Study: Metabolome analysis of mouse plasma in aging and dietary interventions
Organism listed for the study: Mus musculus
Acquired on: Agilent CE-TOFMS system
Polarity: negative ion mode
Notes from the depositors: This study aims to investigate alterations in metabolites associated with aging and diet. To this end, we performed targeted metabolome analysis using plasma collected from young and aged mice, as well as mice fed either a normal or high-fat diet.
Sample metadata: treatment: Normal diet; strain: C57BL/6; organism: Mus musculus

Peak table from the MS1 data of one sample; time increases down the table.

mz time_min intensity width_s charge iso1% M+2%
58.583 18.22 3.4e3 5 - - -
61.090 18.22 3.1e3 7 - - -
121.458 18.22 1.7e3 5 - - -
106.023 18.22 1.6e3 10 - - -
60.184 18.23 6.7e3 16 - - -
60.556 18.23 3.9e3 8 - - -
120.689 18.23 3.1e3 7 - - -
58.860 18.24 4.1e3 7 - - -
121.894 18.24 1.3e3 5 - - -
62.066 18.24 1.3e3 9 - - -
122.041 18.25 2.5e3 7 - - -
62.028 18.25 2.3e3 7 - - -
124.040 18.25 1.7e3 11 - - -
121.598 18.25 1.5e3 4 - - -
65.997 18.25 1.4e3 15 - - -
60.500 18.26 3.9e3 5 - - -
61.358 18.28 1.9e3 4 - - -
194.989 18.29 3.0e3 9 - - -
92.593 18.29 1.7e3 5 - - -
60.166 18.34 7.3e3 17 - - -
118.755 18.34 1.6e3 5 - - -
61.719 18.34 1.4e3 9 - - -
60.808 18.35 2.9e3 5 - - -
144.995 18.35 2.4e3 7 - - -
61.472 18.35 1.8e3 6 - - -
120.868 18.36 2.6e3 7 - - -
194.984 18.36 2.5e3 7 - - -
123.993 18.36 1.7e3 7 - - -
60.414 18.38 4.5e3 7 - - -
58.616 18.38 3.7e3 5 - - -
61.395 18.38 1.8e3 5 - - -
150.043 18.38 1.5e3 7 - - -
61.691 18.38 1.4e3 7 - - -
60.392 18.39 4.5e3 5 - - -
119.873 18.40 7.6e3 5 - - -
60.184 18.41 6.6e3 13 - - -
92.269 18.41 3.6e3 6 - - -
61.290 18.41 2.1e3 6 - - -
92.162 18.42 5.4e3 5 - - -
61.194 18.43 2.2e3 7 - - -
294.982 18.43 2.1e3 160 - - -
121.920 18.43 1.3e3 7 - - -
60.319 18.45 5.1e3 6 - - -
60.609 18.45 3.6e3 5 - - -
62.024 18.46 2.4e3 5 - - -
118.717 18.46 1.6e3 9 - - -
60.451 18.49 4.1e3 5 - - -
106.021 18.49 1.7e3 31 - - -
121.701 18.49 1.5e3 7 - - -
60.229 18.50 6.1e3 3 - - -
120.817 18.50 2.8e3 5 - - -
194.989 18.50 2.5e3 5 - - -
118.927 18.51 1.7e3 3 - - -
120.446 18.52 4.0e3 5 - - -
60.555 18.52 3.6e3 6 - - -
152.059 18.52 1.7e3 87 - - -
61.564 18.52 1.6e3 8 - - -
60.116 18.53 8.7e3 11 - - -
120.408 18.54 4.2e3 13 - - -
144.995 18.54 2.0e3 6 - - -
121.816 18.54 1.4e3 5 - - -
61.290 18.55 2.2e3 5 - - -
124.035 18.55 1.8e3 4 - - -
123.989 18.55 1.7e3 5 - - -
92.402 18.56 2.4e3 3 - - -
121.175 18.58 2.4e3 4 - - -
61.518 18.58 1.7e3 5 - - -
119.872 18.59 7.8e3 6 - - -
91.036 18.59 1.4e3 9 - - -
65.997 18.60 1.4e3 10 - - -
92.571 18.61 1.6e3 6 - - -
61.627 18.61 1.5e3 5 - - -
121.201 18.63 2.3e3 9 - - -
124.031 18.63 1.7e3 5 - - -
60.166 18.64 6.7e3 9 - - -
118.451 18.64 1.8e3 6 - - -
119.975 18.65 6.3e3 4 - - -
94.018 18.65 4.2e3 22 - - -
121.143 18.66 2.7e3 5 - - -
121.278 18.66 2.1e3 7 - - -
121.406 18.66 1.8e3 7 - - -
121.444 18.66 1.8e3 3 - - -
94.992 18.66 1.7e3 29 - - -
194.984 18.69 2.8e3 18 - - -
61.253 18.69 2.1e3 4 - - -
77.024 18.69 1.9e3 11 - - -
118.047 18.69 1.7e3 4 - - -
118.704 18.69 1.6e3 8 - - -
60.148 18.70 6.9e3 5 - - -
120.849 18.70 2.5e3 8 - - -
682.021 18.70 1.5e3 5 - - -
59.949 18.71 7.7e3 15 - - -
61.618 18.71 1.5e3 13 - - -
60.184 18.72 6.6e3 9 - - -
60.351 18.72 5.1e3 5 - - -
61.290 18.72 2.1e3 5 - - -
124.035 18.72 1.8e3 5 - - -
61.472 18.72 1.7e3 5 - - -
60.872 18.73 2.7e3 3 - - -
121.175 18.73 2.4e3 9 - - -
118.565 18.73 2.0e3 7 - - -
150.044 18.73 1.3e3 5 - - -
118.958 18.77 1.5e3 7 - - -
61.714 18.77 1.5e3 4 - - -
120.243 18.78 5.7e3 12 - - -
60.591 18.78 3.5e3 5 - - -
118.615 18.78 1.8e3 6 - - -
60.116 18.79 8.9e3 5 - - -
89.024 18.79 1.7e3 21 - - -
150.048 18.79 1.4e3 8 - - -
61.879 18.79 1.4e3 11 - - -
60.700 18.80 3.1e3 6 - - -
60.731 18.80 3.0e3 8 - - -
194.989 18.80 2.8e3 11 - - -
61.190 18.80 2.3e3 7 - - -
94.014 18.81 4.6e3 4 - - -
60.663 18.81 3.2e3 9 - - -
62.103 18.81 1.3e3 4 - - -
62.031 18.82 2.5e3 7 - - -
61.541 18.83 1.7e3 5 - - -
194.984 18.84 2.4e3 4 - - -
60.265 18.85 5.7e3 5 - - -
61.089 18.85 3.1e3 9 - - -
118.502 18.85 1.7e3 5 - - -
58.713 18.88 4.0e3 8 - - -
60.954 18.90 2.6e3 4 - - -
89.028 18.90 1.5e3 8 - - -
144.995 18.92 2.3e3 19 - - -
121.444 18.92 1.8e3 6 - - -
65.998 18.92 1.6e3 13 - - -
121.201 18.93 2.3e3 4 - - -
121.137 18.97 2.6e3 8 - - -
120.868 18.97 2.6e3 6 - - -
92.442 18.97 2.3e3 7 - - -
121.560 18.97 1.6e3 6 - - -
92.671 18.97 1.3e3 6 - - -
60.858 18.99 2.6e3 7 - - -
144.991 18.99 2.6e3 33 - - -
92.604 18.99 1.6e3 5 - - -
58.802 19.00 4.2e3 5 - - -
61.408 19.00 1.9e3 5 - - -
150.048 19.00 1.6e3 17 - - -
120.173 19.01 7.0e3 17 - - -
60.278 19.01 5.5e3 7 - - -
62.028 19.01 2.4e3 6 - - -
118.806 19.01 1.6e3 11 - - -
77.022 19.01 1.3e3 7 - - -
194.984 19.02 2.7e3 4 - - -
118.274 19.02 1.9e3 6 - - -
89.024 19.02 1.4e3 8 - - -
60.500 19.03 4.1e3 7 - - -
120.984 19.04 2.4e3 5 - - -
60.129 19.07 8.5e3 4 - - -
61.418 19.08 1.9e3 9 - - -
118.514 19.08 1.8e3 5 - - -
682.023 19.08 1.6e3 34 - - -
58.941 19.09 4.5e3 3 - - -
61.701 19.09 1.6e3 5 - - -
58.874 19.10 4.1e3 6 - - -
123.991 19.10 1.7e3 21 - - -
61.627 19.10 1.5e3 7 - - -
121.663 19.10 1.5e3 5 - - -
124.035 19.11 1.8e3 19 - - -
121.560 19.11 1.6e3 5 - - -
119.988 19.12 6.1e3 8 - - -
194.984 19.12 3.0e3 9 - - -
124.040 19.12 1.7e3 9 - - -
150.043 19.12 1.3e3 5 - - -
60.274 19.14 5.6e3 9 - - -
118.022 19.14 1.8e3 5 - - -
61.591 19.14 1.6e3 5 - - -
61.741 19.14 1.5e3 4 - - -
120.524 19.15 3.6e3 6 - - -
92.431 19.15 2.3e3 7 - - -
62.032 19.15 2.3e3 9 - - -
92.559 19.15 1.7e3 7 - - -
60.166 19.17 6.9e3 19 - - -
60.908 19.17 2.6e3 4 - - -
60.184 19.18 6.7e3 15 - - -
60.355 19.18 4.9e3 7 - - -
60.754 19.18 3.0e3 5 - - -
118.489 19.18 1.8e3 5 - - -
59.954 19.19 7.5e3 12 - - -
60.428 19.19 4.2e3 4 - - -
58.540 19.19 3.0e3 6 - - -
120.881 19.19 2.4e3 7 - - -
120.952 19.19 2.3e3 5 - - -
118.907 19.19 1.7e3 6 - - -
66.000 19.19 1.3e3 12 - - -
60.310 19.21 5.1e3 7 - - -
75.980 19.21 2.4e3 214 - - -
144.995 19.21 2.1e3 6 - - -
118.597 19.22 1.8e3 9 - - -
89.024 19.22 1.3e3 6 - - -
120.242 19.23 5.8e3 9 - - -
61.874 19.23 1.4e3 6 - - -
61.163 19.24 2.3e3 9 - - -
61.281 19.26 2.3e3 6 - - -
94.992 19.26 1.8e3 9 - - -
150.044 19.26 1.3e3 3 - - -
